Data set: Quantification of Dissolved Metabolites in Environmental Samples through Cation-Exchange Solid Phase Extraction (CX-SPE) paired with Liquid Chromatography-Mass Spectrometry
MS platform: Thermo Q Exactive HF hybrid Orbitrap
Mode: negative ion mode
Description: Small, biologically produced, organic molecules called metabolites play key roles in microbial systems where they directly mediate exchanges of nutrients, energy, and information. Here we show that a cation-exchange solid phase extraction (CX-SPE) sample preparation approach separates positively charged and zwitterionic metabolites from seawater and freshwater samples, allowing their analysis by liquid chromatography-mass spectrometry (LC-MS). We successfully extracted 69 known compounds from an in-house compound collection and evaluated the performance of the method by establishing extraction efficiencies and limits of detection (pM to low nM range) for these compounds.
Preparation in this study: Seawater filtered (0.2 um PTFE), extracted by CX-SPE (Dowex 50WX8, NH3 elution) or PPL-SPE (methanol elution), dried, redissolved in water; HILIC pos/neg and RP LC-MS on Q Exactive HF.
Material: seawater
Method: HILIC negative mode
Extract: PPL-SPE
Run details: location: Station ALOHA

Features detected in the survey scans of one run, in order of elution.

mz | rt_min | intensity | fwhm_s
204.951 | 4.43 | 6.3e4 | 13
206.948 | 4.43 | 6.2e4 | 18
210.932 | 4.45 | 8.2e4 | 109
148.113 | 4.45 | 4.9e4 | 17
208.935 | 4.46 | 2.0e5 | 106
131.071 | 4.46 | 1.2e5 | 67
326.188 | 4.46 | 5.4e4 | 44
245.104 | 4.46 | 4.8e4 | 48
122.035 | 4.48 | 2.1e5 | 9
185.154 | 4.48 | 3.9e4 | 8
178.054 | 4.49 | 4.6e4 | 79
147.030 | 4.49 | 4.1e4 | 8
313.130 | 4.49 | 3.9e4 | 18
94.997 | 4.52 | 4.6e4 | 18
297.110 | 4.52 | 4.2e4 | 39
288.910 | 4.54 | 4.0e4 | 23
61.017 | 4.56 | 2.4e5 | 7
297.154 | 4.57 | 9.6e4 | 265
286.913 | 4.57 | 9.3e4 | 75
94.962 | 4.57 | 5.4e4 | 33
260.130 | 4.57 | 4.5e4 | 30
183.004 | 4.57 | 4.3e4 | 35
141.055 | 4.59 | 3.7e4 | 24
227.447 | 4.62 | 4.9e4 | 93
115.050 | 4.62 | 4.3e4 | 9
261.097 | 4.63 | 2.5e5 | 34
265.896 | 4.63 | 6.7e4 | 13
167.053 | 4.65 | 1.1e5 | 57
211.062 | 4.65 | 4.9e4 | 65
366.036 | 4.65 | 4.8e4 | 27
161.001 | 4.67 | 5.1e4 | 25
226.801 | 4.68 | 7.8e4 | 25
215.010 | 4.68 | 7.3e4 | 164
66.009 | 4.70 | 2.4e5 | 11
61.027 | 4.70 | 6.5e4 | 47
88.039 | 4.70 | 3.8e4 | 24
111.044 | 4.70 | 3.7e4 | 16
110.939 | 4.70 | 3.7e4 | 25
93.008 | 4.71 | 1.8e5 | 8
61.998 | 4.71 | 7.5e4 | 67
